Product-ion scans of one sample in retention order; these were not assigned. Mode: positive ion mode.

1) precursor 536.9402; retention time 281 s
70.030  229, 84.048  289, 110.042  116, 115.061  101
120.053  146, 129.075  539, 136.049  245, 155.058  161
166.064  100, 169.110  342, 171.052  134, 197.109  177
217.114  130, 226.137  310, 240.118  183, 245.112  183
255.216  715, 256.220  211, 263.123  999, 264.128  161
326.156  116, 355.187  90, 376.159  96, 461.180  179
489.227  122, 534.305  91, 534.376  102, 535.321  124

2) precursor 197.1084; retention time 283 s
70.030  686, 72.046  188, 77.003  157, 91.022  208
95.017  99, 98.029  617, 98.944  166, 100.044  146
105.004  519, 116.958  65, 119.021  358, 121.001  75
124.084  461, 124.992  60, 125.046  64, 126.050  66
130.977  71, 132.931  66, 134.033  64, 137.044  74
141.114  137, 146.997  71, 149.083  55, 152.037  53
153.041  240, 154.049  999, 169.110  299, 197.109  415

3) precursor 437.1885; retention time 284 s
70.030  308, 84.011  92, 84.048  188, 86.063  144
103.024  94, 110.043  318, 116.041  83, 120.052  220
129.076  245, 130.975  135, 136.049  223, 148.989  83
155.064  70, 183.127  87, 189.065  72, 193.066  77
211.124  147, 217.118  83, 226.140  110, 229.137  184
248.135  99, 254.135  90, 266.147  90, 303.109  81
326.195  76, 377.184  92, 435.265  135, 437.189  999

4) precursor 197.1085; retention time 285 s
70.030  497, 71.025  50, 72.046  125, 77.005  57
91.022  329, 98.029  391, 98.944  221, 100.047  40
105.003  352, 109.045  42, 116.959  69, 119.022  220
121.048  45, 124.084  381, 124.991  54, 130.975  97
134.968  39, 136.996  56, 141.114  114, 149.082  45
153.042  150, 154.049  999, 155.054  113, 169.111  208
197.108  297

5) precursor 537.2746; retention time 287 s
70.029  175, 84.010  49, 84.048  109, 110.043  55
115.058  53, 120.050  102, 129.076  224, 136.049  131
166.063  58, 169.110  93, 197.111  93, 217.112  74
226.136  130, 263.123  417, 264.127  108, 326.160  79
371.201  47, 389.208  48, 405.150  61, 423.164  79
443.172  140, 444.171  69, 461.184  999, 462.185  330
463.188  83, 479.196  269, 480.202  114, 535.330  55

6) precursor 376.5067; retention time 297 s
110.040  72, 115.059  50, 120.051  118, 129.077  214
130.975  277, 136.050  55, 148.987  223, 166.998  108
223.031  199, 255.216  999, 256.220  163, 257.086  49
269.243  61, 318.231  228, 320.239  61, 343.168  72
358.188  142, 374.318  63

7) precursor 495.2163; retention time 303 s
70.030  46, 84.047  26, 105.003  812, 106.007  50
136.049  33, 139.065  31, 154.993  30, 184.053  29
195.063  43, 211.060  165, 212.067  33, 226.103  27
365.136  26, 373.176  73, 374.175  26, 407.176  28
437.180  36, 439.149  133, 440.160  51, 441.149  31
475.193  29, 478.213  43, 493.213  26, 495.217  999

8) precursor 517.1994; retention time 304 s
70.029  43, 86.063  48, 110.040  88, 116.044  57
129.076  50, 130.081  41, 130.976  38, 136.050  38
148.986  52, 213.036  61, 239.077  40, 246.967  37
333.061  52, 515.368  145, 517.199  999

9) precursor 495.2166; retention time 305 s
105.004  999, 106.008  72, 120.053  30, 129.076  36
195.061  54, 211.060  211, 212.064  52, 373.171  59
422.147  30, 439.153  160, 440.154  82, 478.210  38
495.216  955

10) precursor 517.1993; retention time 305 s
120.051  26, 129.075  87, 130.977  37, 136.049  36
148.986  30, 183.090  26, 213.035  83, 217.120  34
226.138  29, 333.065  71, 515.367  82, 517.200  999

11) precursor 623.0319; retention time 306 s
125.964  55, 269.922  40, 287.935  55, 289.930  73
290.912  51, 291.926  47, 309.940  34, 311.937  38
329.948  42, 331.944  127, 333.939  35, 351.950  90
352.938  38, 353.946  44, 373.955  46, 393.962  248
395.959  43, 413.971  155, 415.965  135, 455.982  188
457.978  67, 475.990  235, 477.985  379, 478.986  40
540.003  999, 541.008  87, 558.015  328, 623.031  801

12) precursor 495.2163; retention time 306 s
102.027  37, 105.003  993, 106.008  69, 120.050  49
127.060  40, 130.023  32, 154.993  37, 155.052  40
169.107  42, 171.041  39, 211.062  113, 212.079  34
213.058  36, 318.113  33, 345.186  35, 373.172  55
375.194  48, 419.173  52, 437.179  38, 439.156  243
440.149  89, 478.210  121, 493.279  47, 495.214  999

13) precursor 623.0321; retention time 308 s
125.965  50, 269.923  56, 287.936  41, 289.930  74
290.916  55, 291.925  53, 309.941  40, 311.936  45
329.947  48, 331.943  148, 333.939  41, 351.950  102
352.936  40, 353.946  51, 373.956  53, 393.963  264
395.961  43, 413.971  162, 415.966  131, 455.982  228
457.978  73, 475.990  253, 477.986  394, 478.981  40
540.004  999, 541.007  97, 558.015  315, 623.032  796

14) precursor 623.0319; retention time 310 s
125.964  38, 269.922  51, 287.935  49, 289.931  68
290.915  49, 291.925  39, 329.947  49, 331.944  136
333.938  53, 349.954  43, 351.949  103, 353.945  51
373.955  51, 391.968  39, 393.963  234, 395.959  49
411.974  39, 413.970  166, 415.966  143, 455.982  216
457.978  66, 475.989  225, 477.984  396, 478.985  44
540.004  999, 541.006  94, 558.014  343, 623.031  827

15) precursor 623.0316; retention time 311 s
269.923  63, 287.933  56, 289.930  75, 290.915  36
291.925  41, 309.940  35, 311.936  38, 329.946  47
331.943  139, 333.939  41, 351.950  97, 353.945  42
373.955  50, 391.968  35, 393.962  238, 395.959  36
413.970  156, 415.966  122, 455.983  207, 457.979  63
475.988  214, 477.985  387, 478.982  34, 540.004  999
541.005  87, 558.015  306, 623.031  796

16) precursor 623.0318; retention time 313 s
125.964  41, 269.922  65, 287.935  43, 289.930  70
290.914  47, 291.924  41, 311.937  39, 329.948  43
331.943  129, 333.940  41, 351.952  88, 353.946  59
373.955  54, 393.962  253, 395.959  39, 413.971  141
415.965  141, 455.984  192, 457.979  65, 475.989  242
477.985  392, 478.986  42, 540.004  999, 541.006  104
558.014  341, 559.019  37, 623.032  811

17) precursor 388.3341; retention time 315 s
88.043  31, 114.063  84, 130.975  53, 132.076  802
133.078  59, 148.988  37, 150.087  123, 167.000  33
255.213  33, 283.249  999, 284.252  245, 285.259  50
388.333  107

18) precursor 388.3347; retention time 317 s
70.030  91, 84.050  41, 88.043  108, 114.063  84
130.976  101, 132.075  798, 133.078  68, 148.987  66
150.088  145, 167.033  63, 207.012  106, 208.989  47
223.044  97, 225.024  390, 226.025  88, 227.020  41
283.250  999, 284.253  242, 285.256  50, 299.051  149
300.052  44, 370.077  50, 388.338  107

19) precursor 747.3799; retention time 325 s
263.122  30, 285.131  31, 349.107  22, 433.213  24
489.278  22, 534.292  24, 537.297  29, 568.281  23
691.311  31, 730.363  22, 731.369  25, 747.377  999

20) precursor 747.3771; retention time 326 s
211.059  41, 263.127  37, 284.124  26, 372.155  31
517.270  39, 518.274  31, 519.263  26, 537.309  57
568.291  44, 691.319  46, 730.368  34, 747.377  999

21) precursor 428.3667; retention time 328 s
83.052  40, 309.267  999, 310.271  170, 311.274  36
428.367  44

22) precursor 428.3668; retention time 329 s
83.052  34, 309.266  999, 310.270  276, 311.278  80
428.365  79

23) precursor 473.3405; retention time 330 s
129.073  48, 251.031  63, 307.096  99, 363.165  77
473.340  999

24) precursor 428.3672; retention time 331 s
93.038  31, 309.266  999, 310.271  291, 311.278  72
428.364  77

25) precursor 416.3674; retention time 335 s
283.249  401, 284.253  115, 297.266  999, 298.268  224
416.364  71

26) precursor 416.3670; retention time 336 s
283.250  840, 284.253  184, 297.267  999, 298.270  320
416.368  80

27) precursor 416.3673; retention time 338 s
83.051  32, 119.058  46, 283.250  999, 284.254  305
297.266  394, 298.270  85, 416.368  41

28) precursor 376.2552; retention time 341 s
86.028  264, 103.024  31, 117.041  290, 119.057  680
120.058  132, 129.044  94, 130.047  49, 130.976  57
131.059  240, 132.061  38, 143.061  40, 145.076  999
146.079  168, 157.079  77, 159.093  664, 160.096  101
171.095  45, 185.111  124, 249.152  57, 289.185  40
318.226  32, 376.254  151

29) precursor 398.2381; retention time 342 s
95.055  46, 97.034  37, 167.002  52, 283.250  55
398.237  999

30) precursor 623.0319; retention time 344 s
125.964  43, 274.918  42, 287.934  50, 289.930  84
290.915  51, 291.926  44, 329.948  46, 331.943  133
333.941  48, 351.951  92, 353.946  51, 373.956  52
391.967  49, 393.962  243, 395.960  45, 413.969  138
415.967  160, 455.983  197, 457.976  61, 475.990  249
477.985  390, 478.987  40, 540.004  999, 541.006  111
558.014  314, 619.441  45, 620.442  44, 623.031  800

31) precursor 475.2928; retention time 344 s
147.091  34, 251.031  999, 252.034  126, 307.098  779
308.100  134, 363.162  569, 364.165  164

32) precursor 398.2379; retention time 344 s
209.062  92, 283.252  188, 398.236  999

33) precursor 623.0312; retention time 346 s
125.964  50, 269.921  49, 287.935  46, 289.930  69
290.915  49, 311.936  45, 329.946  50, 331.943  133
333.938  38, 351.950  112, 353.947  55, 391.970  44
393.963  243, 413.971  151, 415.966  137, 455.982  211
457.978  75, 475.989  227, 477.985  416, 478.980  42
540.003  999, 541.007  101, 558.014  296, 623.032  849

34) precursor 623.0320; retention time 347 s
125.964  52, 269.923  70, 274.917  35, 287.935  54
289.930  90, 290.915  44, 291.925  38, 329.945  41
331.943  130, 351.950  112, 353.945  44, 373.955  57
391.967  41, 393.963  289, 395.958  44, 413.969  163
415.966  140, 455.982  223, 457.978  58, 475.989  230
477.984  414, 540.003  999, 541.005  71, 558.014  292
623.031  818

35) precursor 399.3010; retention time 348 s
283.250  68, 297.267  52, 397.175  48, 399.301  999

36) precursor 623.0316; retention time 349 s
125.964  47, 269.923  50, 287.934  38, 289.930  68
290.913  39, 291.927  44, 329.948  35, 331.943  128
333.937  35, 351.950  79, 353.944  46, 373.956  52
393.964  213, 395.959  50, 413.968  160, 415.965  128
455.982  215, 457.980  57, 475.989  268, 477.985  389
478.982  37, 540.004  999, 541.007  95, 558.016  331
623.031  854

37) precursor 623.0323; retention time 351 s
125.965  37, 269.921  48, 287.935  47, 289.930  72
290.915  40, 329.948  42, 331.945  109, 333.939  40
351.950  89, 353.946  48, 373.955  49, 393.962  248
395.959  45, 413.970  137, 415.965  125, 455.982  211
457.978  64, 475.990  224, 477.986  366, 540.003  999
541.004  105, 558.016  299, 623.032  869

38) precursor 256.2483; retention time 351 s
74.025  33, 88.043  201, 102.060  150, 109.071  34
116.078  63, 172.147  33, 256.248  999

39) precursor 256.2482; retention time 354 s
71.053  46, 85.031  46, 88.043  46, 102.061  135
116.079  58, 172.145  60, 256.248  999

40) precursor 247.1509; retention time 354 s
98.030  123, 103.023  54, 107.031  101, 120.053  302
124.059  999, 148.062  157, 154.050  239, 165.094  99
217.111  58

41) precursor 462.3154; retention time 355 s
350.182  198, 352.204  42, 462.315  999

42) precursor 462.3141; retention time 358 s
225.025  27, 299.048  29, 350.185  133, 351.184  63
459.342  52, 462.314  999

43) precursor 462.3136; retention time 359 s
350.188  179, 351.184  57, 459.348  124, 462.314  999

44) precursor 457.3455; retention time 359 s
261.117  33, 283.248  35, 299.245  23, 337.299  23
457.344  999

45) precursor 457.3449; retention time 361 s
109.072  27, 299.243  44, 457.345  999

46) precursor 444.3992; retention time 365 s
237.091  30, 311.282  999, 312.286  207, 325.300  169
444.399  83

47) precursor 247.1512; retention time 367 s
98.029  83, 107.030  48, 120.052  318, 124.060  999
125.061  106, 148.063  336, 153.041  77, 154.051  125
165.091  142

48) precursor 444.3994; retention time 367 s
311.282  999, 312.285  275, 313.289  40, 325.298  122
444.401  69

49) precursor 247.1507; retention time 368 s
91.020  41, 98.029  127, 107.030  75, 120.053  232
124.060  999, 148.063  171, 154.049  201, 165.090  52

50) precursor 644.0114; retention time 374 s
255.216  107, 256.219  55, 283.248  507, 284.251  143
301.202  54, 311.286  135, 641.408  999, 641.981  60
642.412  536

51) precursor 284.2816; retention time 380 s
88.043  114, 97.071  58, 130.093  47, 149.106  63
240.253  48, 284.281  999

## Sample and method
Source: Staphylococcus sp.
Mass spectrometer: impact HD
Material: culture extract of skin isolate
Extract: SPE HLB, 100% MeOH elution
Medium: TSB
Setting: human skin isolate
Dataset: Human Skin Microbiome Isolates
Keywords: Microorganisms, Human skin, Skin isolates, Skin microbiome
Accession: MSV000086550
